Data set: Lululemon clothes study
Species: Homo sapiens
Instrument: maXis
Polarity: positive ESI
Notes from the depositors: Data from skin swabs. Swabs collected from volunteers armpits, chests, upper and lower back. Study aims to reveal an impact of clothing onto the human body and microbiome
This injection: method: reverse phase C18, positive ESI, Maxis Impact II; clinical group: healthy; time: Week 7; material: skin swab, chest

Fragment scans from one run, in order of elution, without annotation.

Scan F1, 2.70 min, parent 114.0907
95.085 116
114.091 999

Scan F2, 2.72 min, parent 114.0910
113.943 102
113.992 64
114.058 166
114.091 999

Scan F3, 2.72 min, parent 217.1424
101.060 258
111.046 325
113.058 250
129.060 308
147.062 225
155.035 208
155.070 999
155.092 291
157.070 191
161.053 100
162.089 258
172.949 300
173.056 200
173.082 816
193.237 291
197.046 191
198.988 266
199.092 92
200.099 283
201.112 108
215.051 183
217.144 233

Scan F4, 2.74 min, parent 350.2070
123.116 190
124.122 195
143.092 162
145.050 190
159.060 173
161.089 184
184.137 195
196.069 234
202.107 608
203.114 167
216.107 179
217.123 162
234.023 218
239.054 179
239.087 508
243.148 430
244.124 179
245.148 262
261.110 190
263.129 156
264.076 179
273.999 179
309.042 234
312.223 195
320.105 201
324.213 335
342.245 167
350.207 999

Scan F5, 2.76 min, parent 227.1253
123.113 77
133.101 130
162.099 106
163.069 41
166.125 37
180.106 147
182.980 130
191.942 122
192.151 126
193.122 102
193.922 102
201.929 45
203.980 94
206.070 90
209.126 90
209.152 126
211.098 98
227.124 999

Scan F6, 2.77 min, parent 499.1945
129.106 268
137.073 244
153.021 252
166.942 252
171.103 283
195.142 315
209.080 252
222.147 220
253.115 228
271.208 220
272.163 212
278.165 228
285.019 385
286.140 212
293.128 244
378.458 220
396.715 275
404.407 236
417.886 244
421.958 346
439.139 244
452.244 212
454.270 275
458.670 228
490.730 260
492.412 283
495.018 236
499.196 999

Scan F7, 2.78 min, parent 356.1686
112.076 159
198.107 77
201.155 154
209.118 135
214.127 121
216.087 125
243.088 111
249.117 111
262.923 179
263.100 101
270.137 116
277.081 92
277.147 87
279.140 87
285.135 150
285.309 150
286.127 97
295.171 150
297.173 164
310.018 77
313.189 87
314.130 125
318.110 68
335.071 145
338.173 101
341.146 125
346.678 212
356.167 999

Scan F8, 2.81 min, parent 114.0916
108.959 143
114.091 999

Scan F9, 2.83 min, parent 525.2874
86.096 137
177.114 122
194.055 127
207.101 142
213.163 127
279.126 152
280.976 122
283.150 245
295.134 127
297.186 142
307.145 118
309.166 118
323.119 166
337.118 132
393.097 142
448.507 127
452.455 127
458.234 137
474.382 152
485.239 171
491.219 147
491.493 132
497.289 118
503.553 142
506.273 152
521.896 162
522.679 157
525.288 999

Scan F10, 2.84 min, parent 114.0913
114.070 169
114.090 999

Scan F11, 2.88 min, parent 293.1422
89.059 205
113.071 184
117.085 149
124.102 170
139.059 255
140.042 163
150.057 205
195.005 142
196.077 241
215.121 227
218.968 170
219.065 156
229.083 170
231.014 262
233.119 205
235.002 227
249.126 298
251.015 149
251.060 184
251.085 213
271.067 205
271.111 227
276.183 205
277.088 446
277.176 149
277.266 177
291.137 184
293.144 999

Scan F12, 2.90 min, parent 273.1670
89.058 149
108.106 106
137.096 173
186.001 106
207.132 173
223.002 120
231.153 110
235.955 139
237.085 202
245.044 77
245.069 149
248.978 67
249.170 106
254.110 115
257.068 115
257.091 159
264.044 101
267.081 91
268.218 96
273.167 999

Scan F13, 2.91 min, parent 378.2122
86.094 63
113.061 91
118.092 58
120.078 50
140.066 50
167.112 86
213.177 50
215.145 63
217.083 58
217.144 58
219.112 56
220.944 47
225.131 48
230.149 54
247.977 56
248.153 48
249.098 80
267.152 110
287.165 52
298.158 50
313.097 73
320.330 50
334.950 48
338.879 71
347.159 58
362.160 50
372.169 82
378.212 999

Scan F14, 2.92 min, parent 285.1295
108.984 23
113.056 132
121.073 78
138.128 82
140.085 43
148.886 62
170.912 86
185.898 109
201.075 78
207.135 58
221.038 66
224.104 74
227.129 101
227.888 179
248.934 97
249.214 148
265.901 62
267.056 51
267.267 117
268.160 82
283.167 128
285.131 999

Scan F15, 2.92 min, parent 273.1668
107.049 162
114.970 73
133.066 64
166.030 73
182.931 118
183.036 147
226.106 122
230.058 83
239.120 118
241.154 186
245.038 113
247.084 137
254.961 118
260.085 73
266.018 137
273.165 999

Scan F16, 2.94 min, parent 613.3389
175.087 30
181.048 23
201.132 27
235.093 24
277.127 28
297.371 37
304.137 24
329.151 24
341.160 25
367.180 25
367.210 29
394.944 24
416.970 29
420.217 31
430.233 28
469.269 36
480.736 32
538.306 25
543.164 25
547.307 30
577.798 31
581.288 30
603.849 33
607.672 25
607.731 36
611.162 25
611.207 29
613.340 999

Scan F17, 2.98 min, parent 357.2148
86.092 245
137.065 289
159.066 272
162.081 272
176.096 350
182.051 202
200.991 280
202.105 517
207.058 298
214.123 184
216.127 403
241.064 193
242.144 193
242.181 228
243.146 254
250.149 263
259.148 166
301.126 237
312.227 202
318.088 315
323.147 228
324.214 245
336.910 175
339.877 263
346.132 333
355.205 307
355.288 202
357.214 999

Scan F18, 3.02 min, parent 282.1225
95.058 809
102.064 880
126.098 547
127.032 500
146.100 452
151.042 999
160.829 523
181.091 571
189.105 547
209.048 547
222.940 547
227.059 714
227.125 666
228.147 476
237.073 571
245.069 571
245.139 571
245.184 595
245.886 761
246.074 500
246.143 904
247.138 476
259.042 571
263.082 738
263.187 619
263.908 666
265.146 856
267.075 690

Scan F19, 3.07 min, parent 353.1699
114.075 183
121.044 252
122.044 252
179.092 183
181.051 244
203.131 206
219.039 198
224.087 191
228.105 252
229.081 229
235.069 214
235.109 328
239.087 214
246.099 320
248.168 206
251.050 214
253.144 206
257.104 252
259.161 198
271.103 252
271.779 297
300.018 259
335.158 427
336.159 214
341.105 183
351.138 427
351.201 229
353.173 999

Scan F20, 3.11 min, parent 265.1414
76.033 210
95.078 195
111.071 275
159.081 130
189.020 181
190.114 152
203.060 145
205.082 152
206.998 217
209.112 217
210.045 174
225.146 181
229.120 174
237.110 145
239.896 159
240.950 145
245.066 101
246.070 195
249.082 130
249.107 174
249.157 304
263.080 348
265.141 999

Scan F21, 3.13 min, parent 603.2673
175.058 351
185.168 288
203.108 225
209.129 216
222.076 279
227.057 342
230.125 270
245.070 594
263.086 378
268.075 270
278.069 297
296.023 225
307.138 279
323.155 252
367.993 306
388.209 234
406.151 297
411.971 243
415.167 999
417.163 333
425.126 297
433.173 225
456.186 234
497.609 279
520.350 243
575.871 288
576.157 261
600.252 297

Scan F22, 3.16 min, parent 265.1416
136.069 202
139.047 175
167.045 202
169.051 228
187.045 280
197.113 272
209.123 228
230.932 280
235.084 315
245.031 158
249.117 210
253.156 228
257.036 315
263.154 193
265.141 999

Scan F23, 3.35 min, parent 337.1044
101.059 215
151.037 198
181.048 272
205.080 248
219.062 74
223.092 223
223.137 198
226.154 264
249.054 165
252.074 239
254.988 215
263.084 132
279.166 190
283.090 124
285.104 173
297.056 215
300.146 231
301.054 116
307.104 190
317.067 198
318.224 239
319.119 182
321.140 132
330.898 297
335.165 124
337.103 999

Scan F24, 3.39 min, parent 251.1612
95.084 254
99.045 220
116.111 135
122.092 127
152.074 195
158.928 110
175.083 169
190.046 271
193.914 135
198.929 229
203.912 254
216.939 169
232.099 313
234.926 144
234.949 813
251.161 999

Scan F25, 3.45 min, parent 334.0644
96.086 326
137.058 456
158.022 380
167.071 999
168.047 250
215.978 163
250.867 174
286.089 347
301.182 195
314.380 445
316.191 195
317.016 250
334.065 532

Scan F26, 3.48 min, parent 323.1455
178.092 116
179.068 94
191.022 116
191.085 72
204.986 121
231.102 85
238.087 116
254.083 27
263.113 116
267.157 99
273.101 54
284.133 152
289.140 67
289.282 58
291.114 85
294.255 94
306.173 49
306.208 103
307.086 94
307.257 107
320.028 72
321.166 336
323.147 999

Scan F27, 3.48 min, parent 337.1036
95.088 162
123.042 220
171.069 132
174.093 162
175.122 140
182.122 257
202.111 184
223.089 213
270.979 294
271.087 73
283.110 147
309.100 191
318.167 110
337.106 999

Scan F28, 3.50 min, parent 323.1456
110.074 172
116.073 113
133.108 178
137.059 172
160.080 166
181.058 131
181.091 208
189.111 119
196.929 196
204.109 107
210.113 131
223.119 178
224.129 214
227.132 89
247.000 125
253.896 172
261.015 107
261.192 202
269.124 107
271.048 196
273.921 226
289.137 101
289.181 131
303.125 137
307.296 95
313.175 172
321.138 166
323.145 999

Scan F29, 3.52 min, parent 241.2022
113.044 101
113.061 195
123.124 187
123.129 297
127.952 289
137.059 312
139.080 328
140.146 281
164.170 211
174.988 148
176.897 195
182.124 258
183.144 203
185.060 226
215.054 148
218.067 328
223.053 180
223.092 156
223.131 125
230.140 258
230.935 328
239.062 219
241.204 999

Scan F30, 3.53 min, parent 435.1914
107.050 292
121.038 261
123.117 207
133.064 223
173.075 192
181.054 169
215.148 154
223.101 215
227.141 300
230.010 207
255.122 284
259.036 154
265.110 192
267.131 146
271.871 215
276.137 223
279.156 154
281.106 192
316.007 177
329.863 161
345.063 254
346.192 215
355.191 284
397.164 177
397.410 154
417.125 146
417.185 238
435.192 999
